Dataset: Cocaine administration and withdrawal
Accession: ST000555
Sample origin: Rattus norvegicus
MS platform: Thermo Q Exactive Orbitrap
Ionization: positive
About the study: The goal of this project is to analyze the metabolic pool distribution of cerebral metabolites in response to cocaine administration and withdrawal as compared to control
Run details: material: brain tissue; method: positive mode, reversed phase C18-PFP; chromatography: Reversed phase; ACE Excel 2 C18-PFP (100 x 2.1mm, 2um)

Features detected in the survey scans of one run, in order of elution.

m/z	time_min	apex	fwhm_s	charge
746.6	3.10	4.7e4	4	-
971.7	3.10	3.1e4	2	-
866.9	3.10	3.1e4	2	-
279.3	3.11	1.4e5	2	1
817.2	3.11	9.0e4	2	1
731.9	3.11	6.5e4	3	-
803.9	3.11	6.3e4	3	-
611.0	3.11	5.3e4	3	-
691.1	3.11	4.1e4	2	-
275.2	3.11	3.5e4	4	-
836.5	3.12	6.8e4	4	-
772.2	3.12	6.7e4	5	-
611.4	3.12	6.1e4	5	-
826.9	3.12	5.2e4	5	-
738.1	3.12	5.1e4	6	-
711.6	3.12	4.9e4	6	1
822.2	3.12	4.8e4	5	-
646.7	3.12	4.4e4	3	-
954.7	3.12	4.1e4	3	-
835.0	3.12	3.5e4	3	-
579.5	3.12	3.1e4	2	-
853.7	3.12	8.9e4	3	-
621.7	3.12	7.9e4	2	1
777.0	3.12	7.6e4	3	-
644.4	3.12	5.1e4	3	-
819.0	3.12	5.1e4	2	1
507.9	3.12	4.8e4	3	-
842.2	3.12	4.5e4	3	-
745.5	3.12	4.3e4	2	-
881.8	3.12	3.9e4	6	-
824.6	3.12	3.9e4	8	-
868.4	3.12	3.1e4	8	-
886.9	3.12	3.1e4	2	-
763.9	3.13	9.8e4	5	-
829.5	3.13	7.6e4	4	1
636.8	3.13	6.6e4	3	-
827.8	3.13	5.3e4	2	-
641.7	3.13	5.1e4	2	-
635.7	3.13	4.9e4	2	-
619.9	3.13	4.9e4	6	-
645.0	3.13	4.6e4	3	-
686.2	3.13	3.4e4	3	-
975.9	3.14	8.9e4	3	-
815.2	3.14	8.7e4	2	-
658.4	3.14	7.4e4	2	-
772.7	3.14	7.1e4	5	-
173.0	3.14	6.7e4	24	-
638.5	3.14	5.8e4	3	-
833.8	3.14	4.7e4	3	-
748.7	3.14	4.6e4	2	-
865.5	3.14	4.4e4	3	-
997.0	3.14	4.3e4	5	-
860.9	3.14	3.2e4	5	-
858.3	3.14	3.1e4	5	-
774.0	3.14	9.8e4	2	-
726.4	3.14	7.9e4	3	-
378.2	3.14	7.2e4	3	1
171.0	3.14	6.6e4	3	-
95.5	3.14	6.1e4	7	-
993.6	3.14	6.1e4	4	-
817.7	3.14	5.6e4	5	-
995.1	3.14	4.7e4	7	-
954.0	3.14	4.7e4	4	-
728.6	3.14	4.0e4	5	-
722.6	3.14	3.8e4	2	-
656.4	3.14	3.7e4	4	-
619.1	3.14	3.3e4	2	-
454.9	3.15	1.1e5	2	-
138.3	3.15	1.0e5	2	-
694.7	3.15	9.9e4	3	-
785.7	3.15	8.8e4	2	-
920.9	3.15	8.8e4	2	1
993.0	3.15	8.3e4	2	-
779.1	3.15	8.0e4	5	-
751.7	3.15	8.0e4	4	-
156.1	3.15	7.3e4	2	-
659.5	3.15	7.2e4	4	-
170.2	3.15	7.0e4	2	-
629.5	3.15	6.5e4	5	-
906.9	3.15	5.8e4	3	-
740.3	3.15	5.7e4	3	1
720.9	3.15	5.6e4	2	-
768.7	3.15	5.5e4	2	-
968.5	3.15	4.9e4	3	-
839.9	3.15	4.5e4	2	-
848.7	3.15	4.5e4	2	-
739.3	3.15	3.6e4	5	-
617.8	3.15	3.4e4	4	-
728.2	3.15	3.0e4	4	-
925.5	3.16	6.2e4	3	1
876.3	3.16	5.4e4	2	-
348.2	3.16	5.2e4	2	-
781.6	3.16	5.0e4	8	-
685.4	3.16	4.9e4	5	-
660.2	3.16	4.5e4	2	-
906.4	3.16	4.2e4	4	-
803.1	3.16	4.2e4	7	1
836.9	3.16	3.8e4	5	-
835.8	3.16	3.7e4	4	-
565.1	3.16	3.5e4	5	-
773.3	3.17	1.0e5	1	-
798.6	3.17	8.5e4	4	-
805.1	3.17	7.8e4	1	-
796.6	3.17	5.5e4	6	-
681.2	3.17	4.8e4	4	-
789.3	3.17	4.2e4	8	-
505.6	3.17	4.0e4	5	-
506.3	3.17	4.0e4	3	-
791.6	3.17	3.9e4	7	-
567.5	3.17	3.3e4	3	-
715.0	3.17	3.3e4	3	-
597.1	3.17	1.4e5	2	-
909.4	3.17	7.8e4	4	1
896.3	3.17	7.6e4	2	-
707.9	3.17	5.4e4	3	-
765.0	3.17	4.8e4	6	-
849.6	3.17	4.5e4	5	-
502.2	3.17	4.3e4	3	-
618.4	3.17	3.7e4	7	-
790.1	3.17	3.5e4	6	-
626.6	3.17	3.3e4	5	-
776.6	3.17	3.3e4	5	-
188.1	3.17	3.2e4	15	-
838.6	3.17	3.2e4	4	-
633.4	3.17	3.1e4	5	-
293.2	3.18	7.4e4	2	-
748.3	3.18	6.5e4	2	-
540.0	3.18	4.5e4	4	1
561.6	3.18	4.2e4	3	-
695.5	3.18	3.8e4	5	-
540.5	3.18	3.4e4	3	1
747.7	3.19	5.1e4	8	-
594.4	3.19	4.9e4	3	-
277.2	3.19	3.4e4	5	-
294.1	3.19	3.3e4	2	-
756.2	3.19	3.3e4	2	-
249.2	3.19	7.3e4	4	-
826.6	3.19	5.3e4	4	-
172.2	3.19	4.9e4	9	-
967.6	3.19	4.1e4	2	-
876.6	3.19	4.0e4	4	-
212.3	3.19	3.7e4	2	-
228.1	3.19	3.2e4	5	-
839.2	3.20	8.7e4	2	1
603.0	3.20	8.6e4	4	-
769.3	3.20	8.5e4	3	1
736.2	3.20	7.2e4	2	-
749.3	3.20	4.6e4	9	-
692.7	3.20	3.7e4	2	-
734.0	3.20	3.6e4	2	-
982.2	3.20	3.3e4	3	-
966.7	3.20	3.2e4	4	-
849.0	3.20	3.0e4	2	-
901.4	3.21	1.1e5	3	-
319.3	3.21	8.9e4	2	1
583.5	3.21	8.8e4	3	1
645.3	3.21	4.7e4	7	-
823.1	3.21	4.4e4	3	-
359.3	3.21	4.4e4	2	-
969.8	3.21	4.2e4	4	-
825.9	3.21	4.2e4	8	-
661.5	3.21	3.9e4	5	-
525.4	3.21	3.7e4	2	-
982.9	3.21	3.7e4	6	-
804.4	3.21	3.5e4	4	-
610.6	3.21	3.4e4	2	-
263.3	3.21	7.3e4	2	1
479.3	3.21	3.8e4	2	-
515.8	3.21	3.4e4	3	-
836.5	3.21	3.2e4	5	-
624.3	3.21	3.1e4	5	-
815.5	3.22	9.2e4	2	1
907.6	3.22	5.6e4	7	-
732.2	3.22	5.4e4	5	-
917.7	3.22	3.6e4	4	1
816.9	3.22	3.1e4	5	-
916.6	3.22	3.1e4	3	-
834.2	3.22	3.0e4	3	-
792.1	3.23	1.4e5	2	-
723.2	3.23	8.5e4	6	-
912.7	3.23	6.2e4	2	-
726.3	3.23	5.7e4	6	-
601.1	3.23	5.6e4	3	-
174.2	3.23	5.2e4	5	-
734.5	3.23	5.1e4	2	-
917.4	3.23	4.9e4	2	1
232.1	3.23	4.7e4	4	-
939.1	3.23	4.4e4	2	-
942.1	3.23	4.2e4	2	-
592.1	3.23	3.7e4	4	-
881.0	3.23	3.2e4	4	-
712.5	3.23	3.2e4	6	-
361.2	3.23	3.1e4	3	-
785.3	3.23	1.0e5	3	1
705.5	3.23	7.6e4	4	-
583.0	3.23	6.1e4	5	-
704.3	3.23	4.5e4	2	-
915.1	3.23	4.3e4	5	-
748.1	3.23	4.1e4	6	-
787.4	3.23	3.8e4	4	-
